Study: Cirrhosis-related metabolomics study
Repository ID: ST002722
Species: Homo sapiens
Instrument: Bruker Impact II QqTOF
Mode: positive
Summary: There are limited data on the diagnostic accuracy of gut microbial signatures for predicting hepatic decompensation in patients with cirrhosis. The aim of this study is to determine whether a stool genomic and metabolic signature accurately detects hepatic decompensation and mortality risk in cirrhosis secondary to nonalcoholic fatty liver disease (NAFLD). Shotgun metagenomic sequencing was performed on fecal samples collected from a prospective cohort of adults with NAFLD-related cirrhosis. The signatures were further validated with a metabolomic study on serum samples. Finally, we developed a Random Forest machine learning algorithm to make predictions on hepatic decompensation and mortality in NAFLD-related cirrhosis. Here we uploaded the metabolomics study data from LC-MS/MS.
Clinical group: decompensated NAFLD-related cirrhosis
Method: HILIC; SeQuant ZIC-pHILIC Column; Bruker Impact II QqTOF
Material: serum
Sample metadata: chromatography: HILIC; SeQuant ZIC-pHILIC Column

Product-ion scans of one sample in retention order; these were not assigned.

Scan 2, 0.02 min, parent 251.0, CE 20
197.0:55 224.0:100 242.0:79 251.0:32

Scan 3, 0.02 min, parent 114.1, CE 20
70.1:98 114.1:100

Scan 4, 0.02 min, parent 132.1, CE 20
86.1:100

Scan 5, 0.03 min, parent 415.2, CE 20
119.1:100

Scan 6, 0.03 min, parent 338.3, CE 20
90.1:72 338.4:100

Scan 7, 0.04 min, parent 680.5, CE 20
607.4:23 663.5:100 664.5:53 665.5:13

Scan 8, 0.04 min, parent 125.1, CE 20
125.1:100

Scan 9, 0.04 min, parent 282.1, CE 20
73.0:65 282.1:100

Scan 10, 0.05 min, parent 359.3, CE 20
163.1:100

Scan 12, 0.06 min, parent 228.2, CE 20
81.1:42 95.1:100

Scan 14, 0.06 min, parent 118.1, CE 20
72.1:100

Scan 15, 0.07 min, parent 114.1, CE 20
70.1:100 114.1:56

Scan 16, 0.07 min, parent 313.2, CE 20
91.1:100 149.0:40 311.2:37

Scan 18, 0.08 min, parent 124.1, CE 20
122.1:100

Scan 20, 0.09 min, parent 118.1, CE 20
72.1:100

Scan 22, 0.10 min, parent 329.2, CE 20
91.1:100 149.0:32

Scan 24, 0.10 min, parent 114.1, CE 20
70.1:100 114.1:69

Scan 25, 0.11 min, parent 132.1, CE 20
86.1:100

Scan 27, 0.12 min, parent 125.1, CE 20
84.0:100

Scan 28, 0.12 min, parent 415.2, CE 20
119.1:100

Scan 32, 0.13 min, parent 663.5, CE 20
663.5:100

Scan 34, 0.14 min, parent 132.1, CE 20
86.1:100 89.1:24

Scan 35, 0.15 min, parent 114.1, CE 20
70.1:82 114.1:100

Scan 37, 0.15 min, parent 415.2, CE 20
119.1:100

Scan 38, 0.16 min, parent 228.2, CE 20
81.1:59 95.1:100 109.1:81

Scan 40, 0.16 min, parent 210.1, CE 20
168.1:100

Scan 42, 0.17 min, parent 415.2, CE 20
119.1:100

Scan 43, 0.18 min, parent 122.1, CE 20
122.1:100

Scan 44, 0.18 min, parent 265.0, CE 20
99.0:19 224.0:57 242.0:50 251.0:100 252.0:24

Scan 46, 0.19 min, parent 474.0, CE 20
474.0:100

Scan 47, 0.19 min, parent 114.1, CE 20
70.1:100 114.1:66

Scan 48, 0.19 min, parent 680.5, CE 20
607.4:20 608.4:10 663.5:100 664.5:59 665.5:10

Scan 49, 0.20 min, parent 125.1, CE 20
125.1:100

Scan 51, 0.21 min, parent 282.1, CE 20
282.1:100

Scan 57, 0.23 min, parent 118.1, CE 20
70.1:27 72.1:100

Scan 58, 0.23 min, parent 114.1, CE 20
70.1:100 114.1:97

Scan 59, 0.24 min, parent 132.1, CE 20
86.1:100 89.1:26

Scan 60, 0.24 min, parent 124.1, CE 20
122.1:100

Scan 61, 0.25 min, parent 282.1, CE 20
73.0:86 282.1:100

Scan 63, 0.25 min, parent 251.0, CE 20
197.0:48 224.0:87 242.0:100 251.0:43

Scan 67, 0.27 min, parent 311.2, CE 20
91.1:100 149.0:40 223.1:30 311.2:34

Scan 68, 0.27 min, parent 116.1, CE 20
70.1:37 72.1:100

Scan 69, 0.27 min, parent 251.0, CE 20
197.0:39 224.0:89 242.0:100 251.0:55

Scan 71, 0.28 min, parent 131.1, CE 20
86.1:100

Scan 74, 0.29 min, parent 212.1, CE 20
212.1:100

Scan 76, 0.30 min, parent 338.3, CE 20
90.1:88 338.3:100

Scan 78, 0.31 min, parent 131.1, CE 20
86.1:100 89.1:28

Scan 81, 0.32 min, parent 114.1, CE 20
70.1:80 114.1:100

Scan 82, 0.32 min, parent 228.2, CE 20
95.1:100

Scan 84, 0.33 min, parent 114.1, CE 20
70.1:92 114.1:100

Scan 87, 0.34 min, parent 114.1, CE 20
70.1:79 114.1:100

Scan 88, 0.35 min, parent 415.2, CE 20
119.1:100

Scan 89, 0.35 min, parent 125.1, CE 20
125.1:100

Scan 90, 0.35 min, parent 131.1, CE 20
86.1:100

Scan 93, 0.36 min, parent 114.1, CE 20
70.1:100 114.1:59

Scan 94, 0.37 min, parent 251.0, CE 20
197.0:77 224.0:100 242.0:94 251.0:47

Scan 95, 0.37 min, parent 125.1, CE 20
84.0:97 125.1:100

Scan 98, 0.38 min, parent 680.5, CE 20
607.4:19 663.5:100 664.5:52 665.5:13

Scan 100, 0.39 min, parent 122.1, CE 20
122.1:100

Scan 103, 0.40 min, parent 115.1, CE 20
70.1:80 72.1:100

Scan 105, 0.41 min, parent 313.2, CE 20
91.1:100 149.0:25 311.2:21

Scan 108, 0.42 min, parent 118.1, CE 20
72.1:100

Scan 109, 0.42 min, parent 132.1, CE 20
86.1:100 89.1:35

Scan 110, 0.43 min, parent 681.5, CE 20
607.4:22 663.5:100 664.5:53 665.5:13

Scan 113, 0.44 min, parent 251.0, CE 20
197.0:62 224.0:100 242.0:72 251.0:49

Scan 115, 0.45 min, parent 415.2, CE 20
119.1:100 135.1:30

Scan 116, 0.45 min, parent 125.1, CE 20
125.1:100

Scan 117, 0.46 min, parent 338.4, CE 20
90.1:69 338.4:100

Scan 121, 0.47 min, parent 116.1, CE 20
70.1:44 72.1:100

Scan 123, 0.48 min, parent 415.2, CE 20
119.1:100

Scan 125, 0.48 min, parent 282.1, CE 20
73.0:100 282.1:93

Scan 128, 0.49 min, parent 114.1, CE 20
70.1:87 114.1:100

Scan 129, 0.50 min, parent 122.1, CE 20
122.1:100

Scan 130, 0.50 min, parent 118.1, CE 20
72.1:100

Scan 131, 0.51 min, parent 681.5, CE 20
607.4:16 663.5:100 664.5:51 665.5:10

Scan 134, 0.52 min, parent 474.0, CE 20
474.0:100

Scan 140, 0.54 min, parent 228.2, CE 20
81.1:55 95.1:100 109.1:55

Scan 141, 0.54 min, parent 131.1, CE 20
86.1:100

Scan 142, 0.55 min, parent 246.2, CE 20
246.2:100

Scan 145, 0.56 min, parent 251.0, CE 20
197.0:61 224.0:95 242.0:100 251.0:63

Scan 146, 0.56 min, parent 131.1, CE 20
86.1:100

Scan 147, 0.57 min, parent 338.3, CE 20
90.1:77 338.3:100

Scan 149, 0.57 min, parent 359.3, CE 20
163.1:100

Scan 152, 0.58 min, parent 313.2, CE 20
91.1:100 149.0:24 311.2:29

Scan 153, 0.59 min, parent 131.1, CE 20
86.1:100 131.1:25

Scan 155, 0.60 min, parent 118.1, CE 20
72.1:100

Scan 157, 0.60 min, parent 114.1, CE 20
70.1:95 114.1:100

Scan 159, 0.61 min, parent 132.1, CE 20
86.1:100 89.1:22

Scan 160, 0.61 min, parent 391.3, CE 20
149.0:100

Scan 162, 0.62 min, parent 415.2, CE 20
119.1:100

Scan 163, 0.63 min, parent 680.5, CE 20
551.3:10 607.4:22 608.4:13 663.5:100 664.5:49 665.5:16
